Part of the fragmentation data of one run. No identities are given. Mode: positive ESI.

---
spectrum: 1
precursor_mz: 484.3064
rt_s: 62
masses: [88.0768, 88.1136, 89.0629, 101.0597, 133.0867, 159.1147, 177.1090, 239.1452, 263.1315, 327.2029, 397.2072, 431.3523, 439.1976, 453.8195, 455.1685, 455.2545, 455.2719, 455.3179, 467.3184, 467.3566, 467.3835, 484.3080]
heights: [3.49, 25.54, 4.19, 3.56, 10.65, 3.93, 5.42, 3.89, 3.11, 22.34, 7.17, 4.73, 10.55, 3.06, 100.00, 20.20, 6.14, 8.70, 4.66, 12.18, 3.37, 34.81]

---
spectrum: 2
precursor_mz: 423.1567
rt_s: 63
masses: [321.1968, 321.2412, 346.0214, 406.1640, 423.1579]
heights: [4.26, 100.00, 6.46, 6.65, 67.92]

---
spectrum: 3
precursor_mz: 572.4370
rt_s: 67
masses: [124.9990, 184.0725, 550.3267, 555.4117, 568.3373, 572.4368]
heights: [2.12, 65.38, 8.46, 3.88, 100.00, 19.91]

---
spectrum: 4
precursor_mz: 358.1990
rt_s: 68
masses: [59.0628, 91.0538, 119.0862, 228.0931, 229.0587, 274.9761, 292.9846, 323.2925, 341.0950, 358.1999]
heights: [5.25, 3.26, 10.91, 5.16, 20.67, 28.32, 88.09, 18.42, 100.00, 32.32]

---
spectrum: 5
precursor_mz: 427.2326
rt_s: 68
masses: [59.0624, 149.0224, 149.0431, 152.0628, 167.0338, 235.1252, 241.1177, 243.0649, 279.1578, 285.1367, 331.0428, 341.0885, 391.1620, 391.1896, 391.2142, 391.2855, 409.1701, 427.2351]
heights: [51.07, 100.00, 8.72, 2.93, 21.52, 10.94, 7.39, 14.84, 7.95, 8.04, 12.99, 30.76, 7.06, 63.53, 14.12, 63.53, 4.81, 29.52]

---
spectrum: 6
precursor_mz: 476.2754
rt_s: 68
masses: [67.0543, 133.0710, 135.0795, 161.1464, 283.1765, 335.2562, 423.3102, 423.3273, 427.2346, 435.1537, 435.1780, 440.2006, 440.2874, 440.3568, 476.2770]
heights: [7.20, 2.03, 6.12, 4.46, 20.69, 41.82, 7.23, 34.35, 16.35, 100.00, 3.67, 14.75, 16.59, 81.88, 89.84]

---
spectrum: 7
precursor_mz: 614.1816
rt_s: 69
masses: [184.0733, 481.2349, 502.3405, 518.3181, 520.3394, 532.2779, 540.3059, 540.3915, 555.1703, 597.1770, 612.2371, 614.1839]
heights: [8.76, 13.43, 1.10, 1.07, 41.87, 0.89, 22.75, 1.19, 11.15, 1.09, 1.74, 100.00]

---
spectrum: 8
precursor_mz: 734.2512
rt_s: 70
masses: [555.1678, 614.1815, 616.1764, 674.2311, 676.2307, 734.2523]
heights: [4.37, 19.25, 100.00, 18.38, 2.97, 5.63]

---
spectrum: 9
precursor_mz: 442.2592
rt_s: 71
masses: [83.0977, 119.0815, 133.0644, 135.0792, 157.1022, 171.1156, 199.1137, 208.1052, 208.1244, 263.1279, 264.1364, 397.2015, 397.2259, 398.2061, 398.3273, 398.3505, 419.1847, 419.2198, 419.2569, 419.3152, 425.3031, 442.2589]
heights: [3.23, 3.87, 6.65, 7.21, 3.34, 5.22, 6.26, 7.68, 5.12, 35.16, 8.65, 100.00, 3.54, 78.91, 57.03, 5.31, 83.94, 5.45, 11.80, 10.89, 9.14, 45.04]

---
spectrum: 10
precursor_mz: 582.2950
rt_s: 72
masses: [146.9816, 361.2723, 383.2553, 507.2480, 523.2219, 558.2980, 566.3215, 582.2953]
heights: [3.96, 4.53, 7.61, 55.96, 20.74, 5.55, 99.80, 100.00]

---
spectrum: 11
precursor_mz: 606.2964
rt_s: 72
masses: [104.1076, 146.9814, 407.2586, 531.2485, 547.2234, 566.3200, 582.2950, 590.3219, 606.2959]
heights: [2.61, 2.08, 3.36, 66.21, 15.83, 4.36, 10.08, 100.00, 73.93]

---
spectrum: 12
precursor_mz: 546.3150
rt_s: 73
masses: [86.0970, 104.1068, 105.1103, 124.9985, 184.0726, 185.0760, 186.0773, 385.2719, 508.2825, 526.2907, 528.3353]
heights: [2.64, 5.64, 2.33, 4.72, 100.00, 36.63, 21.92, 38.87, 5.65, 41.35, 22.20]

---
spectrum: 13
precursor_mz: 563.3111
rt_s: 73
masses: [104.1102, 184.0726, 185.0759, 186.0772, 187.0793, 240.0979, 361.2738, 385.2693, 503.2065, 526.2980, 526.3251, 528.3350, 529.3318, 544.3377, 546.3444, 547.3494]
heights: [3.06, 23.79, 13.28, 8.80, 2.15, 4.28, 2.20, 2.60, 2.60, 3.03, 5.12, 7.09, 8.64, 6.70, 79.79, 100.00]

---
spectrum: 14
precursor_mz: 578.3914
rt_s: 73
masses: [125.0030, 184.0729, 185.0795, 186.0790, 240.0992, 479.1782, 502.3244, 507.2425, 520.3374, 526.3224, 529.3336, 531.2507, 545.3380, 546.3464, 547.3496, 561.2864, 563.3581, 566.3226, 578.3907]
heights: [2.03, 48.54, 2.96, 2.31, 2.43, 3.04, 7.74, 5.41, 100.00, 3.60, 2.13, 3.05, 2.78, 23.03, 31.52, 2.82, 2.65, 7.52, 9.48]

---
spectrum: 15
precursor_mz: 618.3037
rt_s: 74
masses: [498.1471, 544.3343, 557.1627, 558.2802, 616.1761, 618.3059]
heights: [5.79, 3.70, 24.96, 2.45, 100.00, 21.80]

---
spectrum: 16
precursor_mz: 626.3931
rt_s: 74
masses: [104.1076, 184.0730, 337.2060, 473.1968, 499.2197, 500.1443, 502.2673, 550.3329, 557.1621, 558.1730, 558.2835, 559.1674, 566.3149, 568.3401, 616.1768, 618.1818, 618.3047, 626.3947]
heights: [5.36, 13.75, 2.75, 3.15, 2.22, 2.96, 2.71, 6.42, 13.62, 2.35, 6.13, 9.25, 4.39, 100.00, 66.02, 48.17, 29.96, 11.00]

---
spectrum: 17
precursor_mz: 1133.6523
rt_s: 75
masses: [507.2482, 531.2455, 542.3210, 566.3198, 590.3209, 1037.6454, 1085.6556, 1109.4971, 1109.6538, 1110.6681, 1133.6544]
heights: [7.43, 2.22, 3.44, 30.18, 7.97, 3.02, 15.91, 7.18, 100.00, 2.89, 88.43]

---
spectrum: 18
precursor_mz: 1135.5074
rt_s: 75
masses: [507.2483, 531.2493, 566.3214, 568.3384, 590.3205, 616.1760, 1085.6396, 1109.4930, 1109.6512, 1133.5184, 1133.6525, 1135.5093]
heights: [2.18, 1.69, 7.51, 8.55, 6.90, 4.82, 2.55, 2.47, 24.48, 7.11, 64.36, 100.00]

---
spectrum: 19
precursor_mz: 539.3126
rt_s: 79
masses: [104.1073, 125.0000, 184.0737, 258.1093, 337.2055, 337.2732, 443.2588, 473.2000, 502.3289, 520.3394, 539.3188]
heights: [4.27, 10.43, 100.00, 2.12, 2.49, 7.85, 3.70, 4.50, 29.71, 33.01, 2.08]

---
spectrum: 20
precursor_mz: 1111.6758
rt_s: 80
masses: [184.0733, 520.3400, 526.3306, 544.3399, 550.3291, 567.3245, 568.3393, 647.4398, 1087.6718, 1108.1027, 1111.6724]
heights: [1.02, 0.63, 0.76, 12.21, 0.52, 0.50, 7.83, 0.65, 17.60, 0.70, 100.00]

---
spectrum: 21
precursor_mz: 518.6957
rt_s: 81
masses: [104.1064, 124.9997, 184.0727, 190.1058, 281.1483, 337.2057, 415.2137, 438.3741, 459.2369, 473.2023, 474.1875, 474.2136, 500.3093, 502.3158, 502.3349, 515.2427, 516.6789]
heights: [5.89, 3.09, 100.00, 2.65, 2.42, 7.95, 5.88, 3.02, 3.09, 15.69, 2.10, 3.14, 10.22, 5.93, 7.55, 5.46, 4.37]

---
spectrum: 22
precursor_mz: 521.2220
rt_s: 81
masses: [86.0975, 104.1081, 105.1109, 124.9999, 184.0738, 185.0767, 338.2777, 444.2600, 503.3338, 519.6777]
heights: [3.38, 19.46, 4.84, 5.94, 100.00, 26.40, 3.28, 2.04, 44.53, 4.52]

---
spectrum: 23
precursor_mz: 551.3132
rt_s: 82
masses: [104.1071, 124.9999, 184.0737, 240.0987, 258.1093, 337.2060, 337.2755, 343.1951, 361.2737, 473.1963, 479.1846, 497.1983, 502.3262, 526.3287, 544.3401, 551.3148]
heights: [8.66, 10.72, 100.00, 2.43, 2.19, 2.15, 2.23, 3.51, 2.39, 3.07, 4.69, 2.94, 7.46, 34.50, 44.58, 10.60]

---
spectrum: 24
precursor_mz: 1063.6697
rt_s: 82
masses: [184.0739, 502.3308, 520.3415, 526.3304, 544.3416, 551.3150, 623.4418, 647.4410, 1060.2605, 1063.6711]
heights: [1.68, 0.97, 13.49, 0.94, 14.01, 1.08, 0.83, 0.87, 1.32, 100.00]

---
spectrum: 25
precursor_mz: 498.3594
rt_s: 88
masses: [86.0976, 125.0007, 184.0737, 185.0766, 186.0779, 263.2354, 306.2804, 319.2632, 337.2741, 417.2415, 460.2820, 478.2927, 480.3333, 481.3723]
heights: [2.11, 3.85, 86.63, 39.53, 29.98, 2.81, 7.63, 2.04, 56.15, 4.25, 23.07, 100.00, 6.53, 3.16]

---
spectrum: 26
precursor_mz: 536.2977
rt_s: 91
masses: [459.2502, 475.2215, 477.2259, 518.3231, 519.3983, 534.2950, 536.2959]
heights: [6.20, 27.37, 7.83, 11.67, 2.70, 100.00, 36.94]

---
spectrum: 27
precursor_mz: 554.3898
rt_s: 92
masses: [184.0730, 478.3288, 496.3403, 526.3299, 544.3398, 554.3929]
heights: [28.74, 4.72, 100.00, 2.40, 26.73, 8.83]

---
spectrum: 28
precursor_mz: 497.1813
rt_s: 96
masses: [86.0980, 104.1080, 105.1110, 125.0000, 184.0736, 185.0764, 258.1098, 313.2742, 314.2775, 478.3282, 479.3331]
heights: [3.10, 17.04, 4.56, 6.40, 100.00, 23.43, 2.06, 2.91, 4.36, 3.82, 34.82]

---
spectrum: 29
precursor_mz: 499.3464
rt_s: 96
masses: [104.1072, 105.1101, 124.9999, 184.0733, 185.0765, 186.0782, 187.0804, 313.2728, 314.2779, 420.2582, 479.3337, 481.3379, 496.3420, 497.3433, 499.3488]
heights: [3.49, 1.92, 6.93, 77.73, 25.17, 7.98, 1.85, 1.99, 6.14, 3.26, 15.30, 6.53, 2.98, 51.61, 100.00]

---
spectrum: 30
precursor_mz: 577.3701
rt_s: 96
masses: [371.2280, 499.3411, 556.4434, 561.3989, 577.3712]
heights: [7.39, 2.23, 24.89, 92.58, 100.00]

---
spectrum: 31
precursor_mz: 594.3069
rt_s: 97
masses: [104.1076, 184.0735, 216.9783, 254.9958, 371.2298, 419.1899, 437.1964, 449.1947, 467.2099, 475.2125, 478.2626, 496.2691, 534.2903, 535.2718, 552.2955, 556.4414, 561.3976, 577.3716, 594.3085]
heights: [4.06, 0.87, 1.10, 0.85, 0.79, 0.98, 2.38, 3.55, 1.42, 2.14, 5.80, 0.89, 8.99, 2.10, 0.87, 4.85, 13.06, 37.74, 100.00]

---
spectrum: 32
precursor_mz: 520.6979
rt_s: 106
masses: [86.0966, 104.1075, 125.0014, 184.0727, 239.1492, 308.2959, 339.2893, 407.3376, 424.3646, 459.2515, 461.2519, 462.3004, 480.3088, 485.2606, 496.3397, 497.3374, 502.3313, 504.3390, 518.3226, 518.6830]
heights: [2.39, 11.54, 4.89, 72.62, 11.64, 2.17, 100.00, 11.31, 15.97, 2.22, 7.69, 7.65, 44.08, 3.26, 5.88, 3.63, 16.25, 2.32, 7.52, 3.20]

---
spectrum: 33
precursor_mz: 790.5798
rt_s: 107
masses: [133.0856, 177.1115, 221.1378, 503.3051, 547.3340, 591.3596, 746.5636, 773.5684, 788.0615, 790.5909]
heights: [3.59, 2.28, 0.74, 0.66, 5.29, 12.60, 32.93, 1.15, 0.82, 100.00]

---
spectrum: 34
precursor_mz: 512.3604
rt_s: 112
masses: [89.0592, 104.1063, 124.9994, 133.0859, 177.1104, 184.0734, 185.0762, 186.0770, 195.1229, 237.1547, 320.2018, 327.2006, 329.2969, 338.2070, 363.3109, 380.3338, 435.2812, 494.3472, 494.3712, 495.3879, 512.3619]
heights: [0.99, 0.94, 2.55, 3.36, 1.65, 44.31, 21.39, 15.23, 9.61, 0.96, 1.09, 8.81, 1.10, 1.67, 8.81, 4.46, 0.92, 3.34, 1.13, 3.56, 100.00]

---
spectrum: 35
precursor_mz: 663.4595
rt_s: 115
masses: [133.0860, 177.1130, 459.2809, 641.4813, 658.5107, 663.4659]
heights: [1.44, 1.38, 12.73, 1.48, 49.29, 100.00]

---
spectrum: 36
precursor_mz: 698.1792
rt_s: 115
masses: [498.1493, 521.1389, 579.1484, 594.1671, 612.1781, 626.1571, 638.1601, 656.1705, 658.5098, 663.4657, 698.1811]
heights: [3.55, 11.83, 2.07, 11.32, 3.09, 4.12, 3.49, 100.00, 4.69, 83.45, 44.60]

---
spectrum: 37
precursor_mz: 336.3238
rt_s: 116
masses: [89.0607, 133.0850, 149.1327, 151.0964, 169.1619, 301.2930, 319.2893, 336.3235]
heights: [16.94, 8.29, 2.12, 100.00, 4.32, 7.75, 43.14, 32.96]

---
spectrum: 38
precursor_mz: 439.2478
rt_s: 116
masses: [133.0648, 135.0805, 161.1305, 207.1018, 263.1297, 283.2642, 305.1730, 319.1927, 337.2055, 355.2192, 379.2162, 379.2503, 402.3595, 439.2478]
heights: [2.29, 3.07, 2.38, 3.85, 2.35, 100.00, 3.13, 20.85, 49.56, 2.15, 8.93, 4.36, 85.21, 20.56]

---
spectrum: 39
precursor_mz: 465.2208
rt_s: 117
masses: [119.0850, 197.0733, 213.0537, 220.1261, 223.1508, 225.0679, 235.1490, 237.1646, 281.1110, 283.2651, 313.1371, 319.1986, 331.1456, 337.2048, 355.2173, 360.2209, 379.2220, 379.2516, 402.3585, 439.2490, 439.3920, 465.2195]
heights: [12.67, 11.11, 6.65, 34.47, 9.51, 6.20, 100.00, 31.54, 15.58, 24.90, 7.46, 19.52, 38.35, 81.98, 6.81, 6.20, 15.75, 18.59, 29.86, 42.02, 7.93, 20.79]

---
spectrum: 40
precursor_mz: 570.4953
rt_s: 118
masses: [89.0610, 133.0863, 177.1123, 221.1389, 283.1766, 327.2023, 371.2295, 480.3429, 511.2818, 512.3634, 553.4326, 568.6349]
heights: [9.26, 23.39, 13.30, 3.48, 3.45, 4.36, 100.00, 2.50, 11.79, 2.33, 12.84, 2.35]

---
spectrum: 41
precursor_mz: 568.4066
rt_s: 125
masses: [184.0734, 492.3452, 508.3761, 510.3564, 568.4074]
heights: [17.14, 5.01, 40.38, 100.00, 10.25]

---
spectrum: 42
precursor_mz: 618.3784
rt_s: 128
masses: [88.0759, 88.1132, 119.0855, 263.1266, 397.1978, 531.2728, 559.1692, 589.3276, 618.3781]
heights: [0.94, 25.73, 1.64, 0.68, 0.70, 5.04, 1.19, 30.08, 100.00]

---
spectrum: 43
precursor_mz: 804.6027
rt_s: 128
masses: [133.0856, 177.1120, 531.2766, 559.1795, 589.3242, 591.3578, 618.1815, 618.3798, 787.5763, 804.6039]
heights: [3.33, 2.44, 2.52, 1.27, 1.75, 11.63, 6.03, 48.29, 1.74, 100.00]

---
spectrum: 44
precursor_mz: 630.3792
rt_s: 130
masses: [100.1124, 119.0857, 133.0636, 263.1292, 397.2033, 411.1782, 531.2725, 562.3262, 569.2302, 569.4265, 630.3809]
heights: [4.13, 8.42, 2.39, 3.21, 3.92, 2.07, 16.78, 5.05, 100.00, 2.92, 87.06]

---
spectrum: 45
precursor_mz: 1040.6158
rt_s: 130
masses: [492.3428, 508.3795, 509.3779, 510.3566, 547.3325, 553.2568, 760.5804, 1040.6249]
heights: [2.31, 2.39, 4.45, 100.00, 11.06, 23.18, 70.70, 16.61]

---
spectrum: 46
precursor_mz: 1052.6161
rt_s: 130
masses: [184.0735, 492.3474, 504.3441, 508.3842, 509.3789, 510.3553, 521.3439, 522.3572, 553.2587, 760.5809, 1040.6317, 1040.7252, 1041.4720, 1052.6278]
heights: [3.86, 3.14, 2.32, 2.12, 3.31, 86.18, 2.56, 100.00, 24.73, 14.61, 13.88, 3.12, 4.89, 17.33]

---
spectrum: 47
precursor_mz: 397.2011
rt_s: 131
masses: [119.0858, 133.0850, 151.0946, 177.1121, 195.1226, 263.1272, 314.2061, 331.2114, 332.2188, 352.3174, 377.0952, 377.2651, 377.3252, 380.3293, 394.3521, 397.2009]
heights: [13.10, 6.32, 4.65, 7.27, 100.00, 3.74, 4.38, 3.85, 7.42, 5.30, 4.83, 16.06, 70.17, 2.29, 40.33, 18.53]

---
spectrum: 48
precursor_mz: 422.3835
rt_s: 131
masses: [133.0628, 177.1110, 195.1228, 263.1290, 313.2067, 314.2159, 331.2139, 332.2230, 337.2329, 356.2615, 377.2692, 377.3303, 377.3570, 380.2303, 380.3128, 394.3510, 397.2019, 397.2541, 397.3047, 422.3847]
heights: [6.63, 3.83, 100.00, 8.55, 5.09, 5.10, 8.72, 24.83, 3.52, 3.62, 30.98, 78.71, 3.72, 7.47, 7.48, 62.94, 27.15, 3.82, 3.82, 66.80]

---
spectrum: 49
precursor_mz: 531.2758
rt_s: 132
masses: [119.0861, 125.0005, 133.0645, 184.0734, 185.0768, 235.1486, 243.1013, 263.1272, 307.1169, 342.3097, 397.2000, 411.1801, 472.3026, 507.3658, 525.3748, 531.2750]
heights: [70.85, 1.95, 14.17, 38.35, 9.53, 2.65, 2.03, 5.30, 4.87, 1.65, 5.55, 6.36, 2.06, 2.46, 38.60, 100.00]

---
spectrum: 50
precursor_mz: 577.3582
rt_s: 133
masses: [119.0857, 120.0890, 133.0649, 263.1280, 264.1308, 397.2021, 398.2041, 412.1828, 419.1836, 531.2734, 532.2780, 553.2567]
heights: [15.76, 5.57, 3.26, 4.65, 2.57, 2.01, 4.72, 2.17, 2.71, 3.92, 38.45, 100.00]

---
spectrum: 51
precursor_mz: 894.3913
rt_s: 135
masses: [503.3069, 521.1412, 594.1700, 626.1604, 638.1613, 656.1710, 716.5524, 894.4025]
heights: [5.49, 5.35, 6.34, 2.63, 4.97, 85.60, 36.91, 100.00]

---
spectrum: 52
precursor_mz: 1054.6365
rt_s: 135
masses: [184.0733, 524.3736, 656.1712, 894.3992, 1054.6411]
heights: [8.40, 100.00, 12.63, 11.22, 15.86]

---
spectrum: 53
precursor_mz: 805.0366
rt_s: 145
masses: [104.1079, 184.0737, 341.3076, 506.3610, 524.3716, 538.3866, 543.3469, 543.8472, 562.3188, 582.4244, 805.0271]
heights: [8.22, 10.08, 2.00, 14.16, 100.00, 2.04, 6.42, 2.45, 2.44, 6.83, 73.29]

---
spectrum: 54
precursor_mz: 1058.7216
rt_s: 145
masses: [487.2815, 524.3717, 525.3754, 543.3466, 546.3514, 805.0283, 805.5292, 1047.7346, 1048.7360, 1058.7229]
heights: [2.06, 23.36, 4.00, 3.92, 14.22, 48.73, 33.08, 100.00, 31.67, 24.61]

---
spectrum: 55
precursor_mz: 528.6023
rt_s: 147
masses: [124.9999, 184.0733, 185.0767, 186.0776, 343.3141, 508.3664, 510.3719, 526.3769]
heights: [3.13, 41.19, 18.87, 15.16, 3.74, 20.47, 5.04, 100.00]

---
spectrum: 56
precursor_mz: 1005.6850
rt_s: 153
masses: [341.3062, 487.2800, 506.3596, 524.3717, 546.3537, 1005.6892]
heights: [4.27, 40.84, 2.56, 100.00, 28.86, 32.40]

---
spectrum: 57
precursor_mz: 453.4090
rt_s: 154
masses: [89.0600, 90.0633, 133.0858, 134.0889, 151.0964, 177.1116, 178.1157, 195.1224, 239.1490, 240.1525, 436.3708]
heights: [12.83, 2.04, 27.69, 8.31, 2.51, 7.57, 3.47, 2.65, 100.00, 58.40, 46.41]

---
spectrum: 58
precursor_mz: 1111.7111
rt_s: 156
masses: [337.0236, 393.0870, 469.1188, 525.1804, 546.3531, 581.2430, 637.3050, 1111.7052]
heights: [14.69, 15.00, 9.81, 47.90, 41.63, 100.00, 44.24, 9.56]

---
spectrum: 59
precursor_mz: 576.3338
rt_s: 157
masses: [119.0858, 133.0649, 235.1482, 263.1283, 307.1179, 397.2012, 411.1816, 531.2744, 553.2567, 553.4017, 576.3323]
heights: [30.57, 6.81, 2.18, 10.10, 2.85, 10.68, 5.93, 100.00, 30.52, 2.69, 37.43]

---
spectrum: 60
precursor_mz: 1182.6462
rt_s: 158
masses: [487.2809, 546.3549, 547.3597, 581.2426, 637.3068, 695.3597, 1182.6537]
heights: [4.61, 100.00, 2.03, 4.71, 6.28, 66.75, 56.05]

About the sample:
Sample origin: Mus musculus
Material: plasma
Time: 10 months
Treatment: maternal Mediterranean high-fat diet, no BPA
Data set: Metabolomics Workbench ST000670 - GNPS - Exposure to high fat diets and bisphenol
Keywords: Metabolomics Workbench, ST000670, MS analysis
